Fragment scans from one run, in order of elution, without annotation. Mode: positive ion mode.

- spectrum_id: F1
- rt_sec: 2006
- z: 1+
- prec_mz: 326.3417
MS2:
69.0315; I=42 / 88.0385; I=40 / 127.1377; I=28 / 129.1315; I=50 / 132.0115; I=59 / 138.1054; I=107 / 139.1525; I=48 / 140.0357; I=79 / 150.1414; I=55 / 157.1464; I=76
159.1599; I=103 / 175.0169; I=136 / 182.0475; I=48 / 183.1482; I=98 / 188.1606; I=32 / 189.1324; I=28 / 206.1792; I=41 / 207.1450; I=26 / 214.2210; I=147 / 222.1241; I=36
227.2567; I=41 / 240.9387; I=38 / 251.0698; I=999 / 253.1427; I=64 / 258.3078; I=267 / 267.2545; I=67 / 280.2530; I=33 / 284.3534; I=183 / 285.1265; I=47 / 291.2407; I=138
294.2679; I=39 / 297.2812; I=39 / 300.0414; I=36 / 308.2997; I=278 / 309.2794; I=272 / 318.3382; I=37
END

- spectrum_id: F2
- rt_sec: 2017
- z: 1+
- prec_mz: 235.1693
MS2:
95.0138; I=52 / 118.0434; I=999 / 119.0504; I=25 / 133.1265; I=41 / 139.0914; I=120 / 157.1390; I=102 / 161.1060; I=71 / 175.2024; I=160 / 189.0606; I=59 / 192.9607; I=47
203.1294; I=41 / 207.1812; I=44 / 216.0963; I=57 / 217.1147; I=387 / 225.0208; I=75
END

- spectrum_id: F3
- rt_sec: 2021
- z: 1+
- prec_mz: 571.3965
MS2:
122.9748; I=51 / 159.0396; I=41 / 181.0968; I=63 / 203.1829; I=164 / 247.2266; I=53 / 286.2389; I=287 / 311.3846; I=83 / 327.1281; I=48 / 341.1764; I=79 / 371.2881; I=228
386.4688; I=56 / 399.4332; I=48 / 445.4599; I=153 / 451.6979; I=50 / 462.5634; I=67 / 483.5485; I=60 / 484.7994; I=55 / 497.3799; I=57 / 499.4893; I=45 / 511.1874; I=132
511.8853; I=45 / 513.3511; I=155 / 515.6874; I=45 / 519.0141; I=40 / 522.3939; I=107 / 524.1711; I=131 / 527.2377; I=94 / 534.5020; I=77 / 535.3751; I=56 / 538.4719; I=47
541.5656; I=67 / 543.3293; I=69 / 553.4423; I=999 / 554.6473; I=437 / 562.9938; I=60 / 563.8223; I=39
END

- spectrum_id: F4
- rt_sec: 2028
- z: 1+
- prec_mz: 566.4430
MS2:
153.0966; I=22 / 181.1875; I=27 / 192.1962; I=18 / 199.2204; I=21 / 223.2027; I=26 / 233.9406; I=20 / 269.1172; I=24 / 285.8384; I=19 / 297.3553; I=22 / 302.1831; I=21
324.2095; I=21 / 362.4101; I=18 / 369.4550; I=999 / 370.1746; I=41 / 373.3853; I=36 / 379.7006; I=34 / 381.3775; I=27 / 466.3579; I=54 / 472.4308; I=38 / 481.5165; I=20
484.5429; I=19 / 506.2731; I=152 / 507.6098; I=23 / 508.6528; I=163 / 509.8086; I=33 / 520.5936; I=27 / 522.4802; I=33 / 530.5706; I=77 / 531.6878; I=95 / 532.7946; I=22
534.6872; I=36 / 548.5825; I=545 / 549.6221; I=237 / 550.5606; I=22 / 557.4892; I=78 / 558.2200; I=25
END

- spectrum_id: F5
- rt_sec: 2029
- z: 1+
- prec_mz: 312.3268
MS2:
69.0543; I=115 / 97.0349; I=91 / 98.9959; I=60 / 109.8910; I=45 / 121.0964; I=139 / 139.1621; I=76 / 160.1689; I=42 / 169.2038; I=50 / 172.1211; I=45 / 179.1695; I=45
181.1393; I=255 / 183.1130; I=150 / 227.1967; I=65 / 233.2570; I=36 / 234.2231; I=59 / 238.1541; I=70 / 252.1123; I=225 / 254.0140; I=162 / 283.0969; I=84 / 294.3582; I=999
END

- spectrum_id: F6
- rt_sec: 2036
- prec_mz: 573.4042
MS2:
181.1526; I=75 / 231.0547; I=65 / 235.2261; I=126 / 256.2554; I=83 / 291.1728; I=60 / 306.8397; I=118 / 325.3600; I=105 / 328.8696; I=67 / 345.4174; I=61 / 349.2868; I=191
355.2741; I=88 / 356.1421; I=61 / 359.2172; I=241 / 371.2638; I=68 / 383.2029; I=151 / 385.6684; I=138 / 387.3480; I=157 / 426.6502; I=181 / 427.5056; I=67 / 437.4814; I=135
450.0540; I=126 / 469.4965; I=67 / 485.5175; I=119 / 488.2592; I=104 / 491.5942; I=99 / 499.5716; I=90 / 501.4318; I=67 / 503.5624; I=137 / 513.4705; I=513 / 515.3795; I=340
533.3804; I=76 / 543.2991; I=137 / 554.2753; I=80 / 555.5306; I=999 / 556.5805; I=320 / 562.7115; I=110
END

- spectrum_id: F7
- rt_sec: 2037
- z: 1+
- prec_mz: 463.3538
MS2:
153.1181; I=42 / 209.1290; I=101 / 219.1933; I=50 / 221.1231; I=37 / 223.1523; I=31 / 225.2727; I=62 / 235.1809; I=91 / 237.2795; I=67 / 253.1758; I=37 / 267.2471; I=45
285.3260; I=42 / 291.2055; I=27 / 305.3495; I=33 / 307.2459; I=27 / 317.3320; I=52 / 319.2987; I=70 / 320.2544; I=27 / 321.2839; I=77 / 328.2667; I=27 / 342.4227; I=27
344.7915; I=73 / 370.1112; I=31 / 371.2051; I=80 / 378.3753; I=55 / 379.3005; I=69 / 389.3968; I=46 / 393.3932; I=81 / 403.4719; I=127 / 405.2704; I=68 / 407.3576; I=53
420.0625; I=46 / 427.4688; I=127 / 437.1809; I=29 / 445.3449; I=999 / 446.1760; I=723 / 455.0583; I=52
END

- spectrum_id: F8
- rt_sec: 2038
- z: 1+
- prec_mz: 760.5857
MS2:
183.9936; I=999 / 184.9309; I=13 / 186.1246; I=18 / 269.2700; I=18 / 280.8892; I=18 / 297.3004; I=361 / 301.1534; I=157 / 301.9514; I=12 / 304.2040; I=13 / 483.4366; I=174
487.3597; I=265 / 496.6530; I=23 / 497.4850; I=212 / 503.3029; I=10 / 504.3452; I=31 / 505.1951; I=34 / 515.5160; I=11 / 522.3380; I=28 / 546.2616; I=11 / 547.5818; I=29
548.8489; I=15 / 575.6006; I=132 / 629.6003; I=20 / 661.3792; I=11 / 683.5120; I=193 / 707.2958; I=13 / 716.6470; I=11 / 725.6338; I=15 / 742.2230; I=16 / 742.9672; I=42
743.7940; I=25
END

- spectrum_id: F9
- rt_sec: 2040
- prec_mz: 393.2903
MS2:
109.0484; I=36 / 113.1034; I=151 / 114.0229; I=132 / 123.0588; I=33 / 125.1007; I=38 / 133.0891; I=47 / 137.0341; I=39 / 148.9461; I=169 / 149.8668; I=303 / 150.9569; I=245
155.0291; I=82 / 165.1398; I=25 / 167.1257; I=56 / 167.9901; I=61 / 169.0355; I=30 / 233.2306; I=24 / 239.2149; I=53 / 241.2659; I=29 / 249.2624; I=57 / 261.0739; I=36
263.1266; I=104 / 277.1489; I=30 / 279.0744; I=86 / 280.1436; I=291 / 281.2725; I=501 / 305.2072; I=39 / 309.0526; I=29 / 317.3086; I=25 / 322.3486; I=45 / 330.3302; I=28
333.1518; I=24 / 335.3260; I=265 / 349.3956; I=71 / 351.3041; I=78 / 375.3384; I=999 / 376.3829; I=306
END

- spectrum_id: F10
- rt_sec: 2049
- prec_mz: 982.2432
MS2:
283.1878; I=125 / 340.0283; I=130 / 570.4327; I=138 / 580.1964; I=42 / 608.2227; I=999 / 626.1838; I=534 / 632.2158; I=26 / 779.5599; I=50 / 784.9368; I=136 / 791.5375; I=70
831.6971; I=73 / 838.6744; I=171 / 860.4756; I=49 / 890.7029; I=84 / 964.3889; I=210 / 974.3146; I=54
END

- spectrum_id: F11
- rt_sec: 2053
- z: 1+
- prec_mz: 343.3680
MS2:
100.8682; I=223 / 188.9918; I=225 / 240.2310; I=999 / 315.3932; I=224
END

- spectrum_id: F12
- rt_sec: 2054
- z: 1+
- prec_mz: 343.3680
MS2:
88.0937; I=167 / 109.0985; I=87 / 124.9959; I=54 / 145.1414; I=37 / 151.0930; I=130 / 159.0345; I=49 / 169.1118; I=58 / 183.1038; I=238 / 197.2289; I=118 / 213.2533; I=133
233.2822; I=317 / 240.3000; I=999 / 241.1504; I=61 / 245.1779; I=205 / 250.9522; I=87 / 255.1899; I=384 / 259.2172; I=188 / 268.3383; I=308 / 269.3187; I=182 / 283.2630; I=104
285.1681; I=85 / 287.0203; I=61 / 313.1816; I=244 / 334.3676; I=229
END

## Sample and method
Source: Homo sapiens
Instrument: LTQ Orbitrap Velos
Method: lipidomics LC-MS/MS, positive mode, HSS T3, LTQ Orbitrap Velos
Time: 12 h
Material: primary lung fibroblasts
Treatment: icMERS-CoV infection
Dataset: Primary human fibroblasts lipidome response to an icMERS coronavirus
